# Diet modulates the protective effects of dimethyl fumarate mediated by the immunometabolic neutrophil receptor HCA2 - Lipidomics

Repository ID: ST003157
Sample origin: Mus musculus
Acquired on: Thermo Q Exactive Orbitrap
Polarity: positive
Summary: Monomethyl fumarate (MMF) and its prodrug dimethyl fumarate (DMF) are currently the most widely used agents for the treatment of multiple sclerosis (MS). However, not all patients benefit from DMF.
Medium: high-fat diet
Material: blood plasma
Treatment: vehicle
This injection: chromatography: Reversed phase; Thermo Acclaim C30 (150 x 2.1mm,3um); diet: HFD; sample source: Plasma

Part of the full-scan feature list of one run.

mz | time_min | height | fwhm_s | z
1627.066 | 3.96 | 2.2e6 | 16 | 2
1591.064 | 3.96 | 2.1e6 | 14 | -
1019.700 | 3.96 | 2.1e6 | 24 | 1
1663.899 | 3.96 | 1.9e6 | 9 | -
1684.877 | 3.96 | 1.4e6 | 11 | 1
1360.374 | 3.96 | 1.2e6 | 11 | 2
1085.685 | 4.01 | 6.0e6 | 14 | 1
1075.189 | 4.01 | 4.4e6 | 9 | -
1058.721 | 4.01 | 4.0e6 | 9 | 2
1320.904 | 4.01 | 3.0e6 | 9 | -
261.929 | 4.01 | 2.1e6 | 11 | -
1374.383 | 4.01 | 1.6e6 | 11 | -
262.180 | 4.01 | 1.2e6 | 9 | -
524.689 | 4.01 | 1.2e6 | 14 | -
1067.205 | 4.01 | 1.2e6 | 11 | 2
1043.696 | 4.01 | 1.2e6 | 19 | 1
447.284 | 4.01 | 1.1e6 | 12 | -
524.052 | 4.01 | 1.1e6 | 13 | -
937.613 | 4.01 | 9.4e5 | 26 | -
1042.684 | 4.01 | 8.9e5 | 25 | -
1005.682 | 4.06 | 4.8e6 | 13 | -
1095.730 | 4.06 | 4.4e6 | 12 | 1
808.532 | 4.06 | 3.9e6 | 19 | -
524.305 | 4.06 | 2.8e6 | 16 | -
540.328 | 4.06 | 2.3e6 | 14 | -
496.419 | 4.06 | 1.0e6 | 10 | -
342.306 | 4.06 | 8.5e5 | 16 | -
282.278 | 4.06 | 8.2e5 | 10 | -
1027.666 | 4.09 | 3.4e6 | 14 | 1
828.602 | 4.09 | 1.2e6 | 7 | -
720.457 | 4.09 | 9.2e5 | 7 | -
562.325 | 4.14 | 1.0e7 | 26 | 1
572.367 | 4.14 | 7.7e6 | 9 | 1
614.339 | 4.14 | 4.9e6 | 11 | 1
1049.649 | 4.14 | 2.0e6 | 7 | -
513.294 | 4.14 | 1.1e6 | 11 | -
504.304 | 4.14 | 1.0e6 | 8 | -
891.353 | 4.14 | 8.1e5 | 8 | -
646.184 | 4.14 | 6.9e5 | 8 | -
391.341 | 4.14 | 4.8e5 | 8 | -
696.459 | 4.18 | 2.7e6 | 8 | -
718.439 | 4.18 | 1.9e6 | 6 | -
522.356 | 4.18 | 1.8e6 | 18 | -
518.321 | 4.18 | 1.5e6 | 8 | 1
542.321 | 4.18 | 8.0e5 | 8 | -
918.397 | 4.18 | 7.3e5 | 6 | -
813.352 | 4.18 | 5.5e5 | 8 | -
604.312 | 4.18 | 5.2e5 | 8 | -
338.341 | 4.18 | 5.2e5 | 28 | -
740.550 | 4.18 | 4.8e5 | 8 | -
459.246 | 4.18 | 4.6e5 | 8 | -
461.263 | 4.18 | 4.4e5 | 8 | -
545.342 | 4.18 | 4.2e5 | 9 | -
527.289 | 4.18 | 3.9e5 | 6 | -
914.339 | 4.18 | 2.8e5 | 9 | -
576.402 | 4.21 | 1.7e6 | 9 | 1
598.384 | 4.21 | 6.8e5 | 8 | -
1018.687 | 4.21 | 3.3e5 | 10 | 2
1040.701 | 4.21 | 3.2e5 | 8 | -
629.438 | 4.21 | 2.3e5 | 8 | -
379.281 | 4.21 | 2.0e5 | 7 | -
406.292 | 4.23 | 2.8e5 | 8 | -
628.194 | 4.26 | 3.7e6 | 8 | 1
366.219 | 4.26 | 8.1e5 | 8 | 1
371.101 | 4.26 | 3.2e5 | 8 | 1
996.675 | 4.26 | 2.9e5 | 13 | 2
355.069 | 4.26 | 2.5e5 | 8 | -
433.285 | 4.26 | 2.2e5 | 6 | -
694.463 | 4.26 | 2.1e5 | 14 | -
508.377 | 4.29 | 9.8e5 | 11 | 1
585.270 | 4.29 | 8.6e5 | 8 | 1
974.661 | 4.29 | 3.4e5 | 15 | 2
732.482 | 4.29 | 3.1e5 | 14 | 1
406.329 | 4.29 | 2.8e5 | 30 | -
607.252 | 4.29 | 2.3e5 | 6 | 1
299.138 | 4.29 | 2.0e5 | 8 | -
465.318 | 4.29 | 2.0e5 | 9 | -
746.474 | 4.32 | 1.9e5 | 7 | 1
664.454 | 4.34 | 2.7e5 | 18 | 1
995.670 | 4.34 | 1.9e5 | 16 | 2
560.368 | 4.37 | 6.5e6 | 11 | 1
501.295 | 4.37 | 1.3e6 | 11 | 1
532.374 | 4.37 | 1.2e6 | 9 | 1
520.376 | 4.37 | 6.4e5 | 9 | 1
473.300 | 4.37 | 3.9e5 | 9 | 1
576.342 | 4.37 | 3.7e5 | 9 | 1
930.636 | 4.37 | 3.0e5 | 14 | 2
521.421 | 4.37 | 2.9e5 | 11 | 1
491.371 | 4.37 | 2.8e5 | 12 | 1
952.649 | 4.37 | 2.7e5 | 17 | 2
602.418 | 4.37 | 2.5e5 | 14 | -
707.507 | 4.37 | 2.4e5 | 14 | 1
951.643 | 4.37 | 2.1e5 | 14 | 2
510.392 | 4.39 | 9.1e6 | 11 | 1
489.313 | 4.39 | 1.7e6 | 9 | 1
511.295 | 4.39 | 1.6e6 | 9 | 1
896.614 | 4.39 | 1.0e6 | 6 | 1
771.646 | 4.39 | 1.0e6 | 9 | 1
466.329 | 4.39 | 6.7e5 | 9 | 1
469.389 | 4.39 | 3.8e5 | 11 | 1
564.402 | 4.39 | 3.2e5 | 10 | 1
738.508 | 4.39 | 2.6e5 | 11 | 1
334.309 | 4.39 | 2.2e5 | 9 | -
920.688 | 4.39 | 2.1e5 | 8 | -
793.628 | 4.43 | 2.6e6 | 9 | 1
408.308 | 4.43 | 8.4e5 | 10 | 1
362.303 | 4.43 | 8.1e5 | 10 | 1
424.282 | 4.43 | 7.4e5 | 10 | 1
266.172 | 4.43 | 5.5e5 | 10 | -
710.198 | 4.43 | 5.5e5 | 9 | 1
431.384 | 4.43 | 5.4e5 | 10 | 1
536.408 | 4.43 | 4.1e5 | 10 | 1
250.177 | 4.43 | 3.1e5 | 12 | -
876.664 | 4.43 | 1.9e5 | 9 | -
468.346 | 4.47 | 3.0e5 | 9 | 1
678.472 | 4.49 | 2.1e6 | 13 | 1
788.612 | 4.49 | 4.7e5 | 10 | 1
700.454 | 4.49 | 2.9e5 | 19 | 1
584.429 | 4.49 | 2.4e5 | 8 | 1
744.586 | 4.55 | 4.2e5 | 8 | 1
409.332 | 4.55 | 1.9e5 | 8 | -
562.424 | 4.57 | 4.5e5 | 13 | 1
672.462 | 4.57 | 3.9e5 | 11 | 1
456.406 | 4.57 | 3.1e5 | 10 | 1
503.329 | 4.57 | 2.9e5 | 15 | 1
328.321 | 4.57 | 2.4e5 | 8 | -
700.559 | 4.60 | 4.5e5 | 8 | 1
955.592 | 4.66 | 1.3e6 | 10 | 1
656.532 | 4.66 | 4.3e5 | 9 | 1
862.515 | 4.66 | 2.7e5 | 12 | 1
950.638 | 4.68 | 1.6e6 | 8 | 1
698.477 | 4.68 | 1.4e6 | 8 | 1
727.502 | 4.68 | 1.3e6 | 8 | 1
705.520 | 4.68 | 8.6e5 | 8 | 1
577.483 | 4.68 | 7.2e5 | 10 | 1
694.443 | 4.68 | 4.2e5 | 7 | 1
718.246 | 4.68 | 4.1e5 | 25 | 1
704.487 | 4.68 | 2.3e5 | 12 | 1
749.484 | 4.68 | 2.1e5 | 10 | -
584.406 | 4.68 | 1.9e5 | 10 | -
546.354 | 4.70 | 6.6e6 | 12 | 1
720.458 | 4.70 | 2.1e6 | 8 | 1
615.460 | 4.70 | 1.1e6 | 12 | 1
617.476 | 4.70 | 1.0e6 | 14 | 1
894.401 | 4.70 | 8.6e5 | 7 | 1
916.382 | 4.70 | 6.7e5 | 7 | 1
495.343 | 4.70 | 6.4e5 | 9 | -
455.335 | 4.70 | 5.9e5 | 10 | 1
639.458 | 4.70 | 4.9e5 | 14 | 1
637.442 | 4.70 | 4.9e5 | 10 | 1
612.505 | 4.70 | 4.1e5 | 9 | -
517.387 | 4.70 | 3.7e5 | 10 | 1
517.325 | 4.70 | 3.2e5 | 16 | -
742.440 | 4.70 | 3.0e5 | 8 | 1
539.369 | 4.70 | 2.6e5 | 10 | -
339.154 | 4.70 | 2.3e5 | 10 | -
562.328 | 4.70 | 2.3e5 | 14 | -
487.280 | 4.75 | 1.3e6 | 12 | 1
518.322 | 4.75 | 1.1e6 | 14 | 1
542.322 | 4.75 | 8.1e5 | 14 | 1
544.339 | 4.75 | 7.7e5 | 14 | 1
587.428 | 4.75 | 3.5e5 | 9 | -
459.248 | 4.75 | 3.2e5 | 12 | 1
541.386 | 4.75 | 3.0e5 | 13 | 1
543.403 | 4.75 | 2.5e5 | 10 | -
782.569 | 4.75 | 2.4e5 | 16 | 1
786.602 | 4.75 | 2.3e5 | 19 | 1
566.322 | 4.75 | 2.3e5 | 12 | -
389.973 | 4.75 | 2.2e5 | 49 | -
808.584 | 4.75 | 1.9e5 | 14 | 1
483.249 | 4.75 | 1.9e5 | 10 | -
790.560 | 4.77 | 1.5e6 | 14 | 1
626.416 | 4.77 | 4.6e5 | 10 | 1
597.449 | 4.77 | 3.6e5 | 11 | 1
568.479 | 4.77 | 3.3e5 | 10 | -
453.319 | 4.77 | 3.1e5 | 12 | 1
708.482 | 4.77 | 2.8e5 | 10 | -
519.403 | 4.77 | 2.6e5 | 11 | -
967.632 | 4.77 | 1.9e5 | 9 | -
966.628 | 4.77 | 1.8e5 | 19 | -
780.552 | 4.77 | 1.8e5 | 14 | -
578.418 | 4.80 | 4.5e6 | 10 | 1
600.400 | 4.80 | 4.2e6 | 10 | 1
515.311 | 4.80 | 3.3e6 | 7 | 1
641.463 | 4.80 | 1.5e6 | 7 | 1
590.358 | 4.80 | 9.9e5 | 7 | 1
812.543 | 4.80 | 8.9e5 | 16 | 1
642.372 | 4.80 | 7.5e5 | 9 | 1
332.292 | 4.80 | 4.0e5 | 7 | -
541.326 | 4.80 | 3.9e5 | 11 | -
838.560 | 4.80 | 3.8e5 | 14 | 1
816.575 | 4.80 | 3.6e5 | 14 | 1
836.541 | 4.80 | 2.4e5 | 14 | 1
449.362 | 4.80 | 2.0e5 | 10 | -
788.545 | 4.83 | 1.2e6 | 16 | 1
619.481 | 4.83 | 9.7e5 | 10 | 1
310.310 | 4.83 | 8.7e5 | 10 | 1
810.527 | 4.83 | 6.5e5 | 9 | 1
702.214 | 4.83 | 5.3e5 | 9 | 1
534.392 | 4.83 | 4.8e5 | 10 | 1
619.614 | 4.83 | 4.1e5 | 7 | -
524.452 | 4.83 | 3.2e5 | 9 | -
893.173 | 4.83 | 2.0e5 | 19 | -
710.360 | 4.83 | 2.0e5 | 9 | -
413.266 | 4.87 | 5.5e5 | 8 | 1
379.282 | 4.87 | 3.3e5 | 8 | -
507.366 | 4.87 | 3.0e5 | 14 | -
725.520 | 4.87 | 2.3e5 | 19 | -
875.559 | 4.87 | 1.9e5 | 39 | -
480.426 | 4.89 | 3.4e5 | 8 | -
637.468 | 4.89 | 1.9e5 | 14 | -
439.342 | 4.89 | 1.8e5 | 6 | -
393.298 | 4.94 | 1.8e6 | 9 | 1
412.321 | 4.94 | 2.1e5 | 6 | -
401.341 | 4.96 | 5.0e5 | 9 | 1
336.326 | 4.96 | 3.7e5 | 11 | -
358.308 | 4.96 | 2.0e5 | 6 | -
381.297 | 4.96 | 2.0e5 | 8 | -
1011.615 | 5.00 | 6.4e5 | 9 | 1
809.513 | 5.00 | 2.5e5 | 25 | -
1034.658 | 5.00 | 2.1e5 | 20 | -
1027.593 | 5.00 | 1.9e5 | 9 | -
999.578 | 5.02 | 2.3e6 | 8 | 1
604.434 | 5.02 | 1.7e6 | 11 | 1
511.283 | 5.02 | 1.5e6 | 10 | 1
473.318 | 5.02 | 1.3e6 | 9 | 1
369.351 | 5.02 | 1.2e6 | 10 | 1
552.310 | 5.02 | 1.0e6 | 11 | 1
579.271 | 5.02 | 9.2e5 | 11 | 1
368.425 | 5.02 | 9.2e5 | 11 | 1
1006.663 | 5.02 | 8.4e5 | 9 | 1
1067.565 | 5.02 | 7.8e5 | 8 | 1
647.258 | 5.02 | 7.8e5 | 13 | 1
1487.870 | 5.02 | 5.9e5 | 8 | 1
495.300 | 5.02 | 5.2e5 | 8 | -
814.560 | 5.02 | 4.1e5 | 26 | 1
1135.553 | 5.02 | 3.9e5 | 8 | 1
511.376 | 5.02 | 2.4e5 | 14 | 1
990.637 | 5.02 | 2.4e5 | 51 | -
443.103 | 5.02 | 2.3e5 | 11 | -
994.624 | 5.02 | 2.2e5 | 11 | 1
1057.536 | 5.02 | 2.2e5 | 8 | -
897.568 | 5.02 | 2.0e5 | 44 | -
631.164 | 5.05 | 9.7e5 | 10 | 1
700.235 | 5.05 | 4.9e5 | 12 | 1
715.246 | 5.05 | 2.8e5 | 13 | 1
878.268 | 5.05 | 2.3e5 | 10 | 1
774.494 | 5.05 | 2.1e5 | 21 | -
1035.416 | 5.05 | 2.0e5 | 53 | -
549.417 | 5.05 | 2.0e5 | 8 | -
809.715 | 5.05 | 2.0e5 | 23 | -
818.520 | 5.05 | 2.0e5 | 50 | -
809.915 | 5.05 | 1.9e5 | 20 | -
792.104 | 5.05 | 1.9e5 | 13 | -
930.590 | 5.05 | 1.9e5 | 25 | -
919.584 | 5.05 | 1.8e5 | 40 | 2
489.314 | 5.09 | 2.7e5 | 8 | -
948.721 | 5.20 | 2.4e5 | 9 | 1
934.643 | 5.22 | 3.7e6 | 7 | 1
955.571 | 5.22 | 3.5e6 | 9 | 1
939.597 | 5.22 | 3.4e6 | 9 | 1
991.139 | 5.25 | 3.8e5 | 48 | -
979.629 | 5.25 | 2.7e5 | 35 | -
871.554 | 5.25 | 2.5e5 | 15 | -
426.337 | 5.25 | 2.5e5 | 9 | -
1035.165 | 5.25 | 2.4e5 | 46 | -
536.408 | 5.25 | 2.3e5 | 14 | -
1057.935 | 5.25 | 2.1e5 | 26 | -
1034.914 | 5.25 | 2.0e5 | 31 | -
463.378 | 5.25 | 2.0e5 | 7 | -
1023.656 | 5.25 | 1.9e5 | 66 | -
886.313 | 5.25 | 1.9e5 | 14 | 2
904.695 | 5.27 | 3.8e5 | 10 | 1
1023.908 | 5.27 | 2.5e5 | 26 | 2
1046.171 | 5.27 | 2.1e5 | 39 | -
642.211 | 5.27 | 2.0e5 | 6 | -
862.550 | 5.27 | 1.8e5 | 46 | -
1045.922 | 5.27 | 1.8e5 | 22 | 2
592.434 | 5.30 | 5.1e5 | 12 | 1
968.874 | 5.30 | 3.8e5 | 37 | -
1002.396 | 5.30 | 3.3e5 | 49 | -
980.383 | 5.30 | 3.3e5 | 49 | -
968.623 | 5.30 | 2.7e5 | 57 | -
853.541 | 5.30 | 1.9e5 | 53 | -
566.419 | 5.32 | 1.1e6 | 13 | 1
860.668 | 5.32 | 4.9e5 | 9 | 1
991.390 | 5.32 | 3.4e5 | 48 | -
1035.669 | 5.32 | 2.8e5 | 24 | 2
1024.159 | 5.32 | 2.8e5 | 47 | 2
1068.941 | 5.32 | 1.9e5 | 23 | -
588.401 | 5.32 | 1.9e5 | 12 | -
902.584 | 5.32 | 1.9e5 | 75 | -
564.439 | 5.36 | 8.4e5 | 15 | 1
538.424 | 5.39 | 3.1e6 | 11 | 1
816.642 | 5.39 | 5.3e5 | 10 | 1
1002.901 | 5.39 | 5.2e5 | 34 | 2
560.406 | 5.39 | 4.7e5 | 11 | 1
969.126 | 5.39 | 4.2e5 | 37 | 2
1002.145 | 5.39 | 3.7e5 | 33 | -
957.868 | 5.39 | 3.5e5 | 36 | 2
1035.921 | 5.39 | 3.4e5 | 28 | 2
1047.179 | 5.39 | 2.7e5 | 28 | 2
992.146 | 5.42 | 5.4e5 | 33 | -
1003.153 | 5.42 | 5.4e5 | 30 | -
980.132 | 5.42 | 4.1e5 | 39 | 2
1024.915 | 5.42 | 3.7e5 | 30 | 2
990.888 | 5.42 | 3.7e5 | 31 | -
979.881 | 5.42 | 3.7e5 | 56 | -
1013.152 | 5.42 | 3.1e5 | 44 | 2
1012.901 | 5.42 | 2.8e5 | 48 | 2
1046.927 | 5.42 | 2.7e5 | 26 | 2
946.611 | 5.42 | 2.6e5 | 61 | -
1036.675 | 5.42 | 2.5e5 | 32 | -
772.616 | 5.46 | 6.6e5 | 9 | 1
946.861 | 5.46 | 3.7e5 | 34 | 2
935.855 | 5.46 | 3.5e5 | 41 | -
1001.894 | 5.46 | 3.3e5 | 46 | -
903.338 | 5.46 | 3.1e5 | 37 | -
649.385 | 5.46 | 2.7e5 | 10 | -
1045.677 | 5.46 | 1.9e5 | 35 | -
877.075 | 5.46 | 1.8e5 | 50 | -
700.492 | 5.49 | 6.0e5 | 13 | 1
991.895 | 5.49 | 5.9e5 | 33 | 2
936.106 | 5.49 | 3.9e5 | 44 | -
969.377 | 5.49 | 3.4e5 | 50 | -
510.452 | 5.49 | 2.6e5 | 12 | -
844.056 | 5.49 | 2.5e5 | 55 | -
496.376 | 5.49 | 2.2e5 | 8 | -
728.589 | 5.52 | 7.6e5 | 9 | 1
924.849 | 5.52 | 3.2e5 | 39 | -
1014.661 | 5.52 | 2.6e5 | 29 | -
855.063 | 5.52 | 2.0e5 | 53 | -
590.455 | 5.54 | 5.7e5 | 13 | 1
980.888 | 5.54 | 5.4e5 | 36 | 2
991.643 | 5.54 | 4.5e5 | 35 | 1
776.233 | 5.54 | 1.8e5 | 8 | 1
969.882 | 5.56 | 6.7e5 | 35 | 2
936.610 | 5.56 | 5.1e5 | 36 | 1
947.113 | 5.56 | 4.7e5 | 39 | 2
958.119 | 5.56 | 4.6e5 | 42 | -
484.436 | 5.56 | 3.7e5 | 11 | 1
936.357 | 5.56 | 3.1e5 | 48 | -
1003.656 | 5.56 | 2.9e5 | 39 | -
575.468 | 5.56 | 2.1e5 | 54 | -
684.563 | 5.59 | 8.1e5 | 8 | 1
970.133 | 5.59 | 6.8e5 | 32 | -
959.127 | 5.59 | 6.2e5 | 34 | -
981.140 | 5.59 | 6.1e5 | 35 | -
947.869 | 5.59 | 5.7e5 | 36 | 2
915.102 | 5.59 | 3.6e5 | 40 | -
981.642 | 5.59 | 3.3e5 | 35 | -
913.842 | 5.59 | 2.8e5 | 44 | 2
811.036 | 5.59 | 2.6e5 | 54 | -
935.603 | 5.59 | 2.2e5 | 55 | -
902.835 | 5.59 | 2.2e5 | 43 | -
958.875 | 5.62 | 6.9e5 | 32 | 2
936.862 | 5.62 | 5.7e5 | 39 | 2
892.584 | 5.62 | 3.5e5 | 48 | 1
925.351 | 5.62 | 3.3e5 | 48 | 2
970.636 | 5.62 | 3.3e5 | 33 | -
903.087 | 5.62 | 2.6e5 | 50 | 2
924.597 | 5.62 | 2.4e5 | 46 | 2
1001.323 | 5.62 | 2.2e5 | 27 | 3
891.829 | 5.62 | 2.1e5 | 33 | 2
888.081 | 5.62 | 2.0e5 | 47 | 2
736.212 | 5.62 | 2.0e5 | 54 | 1
1031.007 | 5.62 | 1.9e5 | 36 | -
937.114 | 5.64 | 5.5e5 | 32 | -
818.591 | 5.64 | 5.0e5 | 24 | 1
925.604 | 5.64 | 4.1e5 | 42 | 2
903.844 | 5.64 | 3.2e5 | 36 | -
959.629 | 5.64 | 3.1e5 | 38 | -
888.333 | 5.64 | 2.6e5 | 52 | -
986.646 | 5.64 | 1.9e5 | 36 | 3
651.384 | 5.68 | 1.5e6 | 7 | 1
774.565 | 5.68 | 1.2e6 | 27 | 1
624.447 | 5.68 | 1.1e6 | 9 | 1
640.536 | 5.68 | 6.2e5 | 9 | -
629.403 | 5.68 | 4.3e5 | 9 | 1
957.624 | 5.68 | 3.4e5 | 45 | -
756.556 | 5.68 | 3.3e5 | 19 | 1
787.360 | 5.68 | 2.9e5 | 9 | -
719.372 | 5.68 | 2.4e5 | 9 | -
647.513 | 5.70 | 2.0e6 | 10 | 1
441.297 | 5.70 | 8.1e5 | 23 | 1
1199.111 | 5.70 | 2.4e5 | 31 | -
1199.447 | 5.70 | 2.2e5 | 32 | -
1214.122 | 5.70 | 2.0e5 | 35 | -
669.495 | 5.74 | 9.8e5 | 13 | 1
796.549 | 5.74 | 4.8e5 | 19 | 1
782.497 | 5.74 | 2.5e5 | 8 | 1
904.347 | 5.74 | 2.3e5 | 35 | -
892.080 | 5.74 | 2.1e5 | 50 | -
866.070 | 5.74 | 2.0e5 | 53 | -
596.510 | 5.78 | 4.9e5 | 7 | -
597.449 | 5.78 | 4.6e5 | 9 | -
820.548 | 5.78 | 4.3e5 | 13 | 1
780.554 | 5.78 | 3.5e5 | 15 | 1
840.577 | 5.78 | 3.0e5 | 17 | 1
838.560 | 5.78 | 2.9e5 | 15 | 1
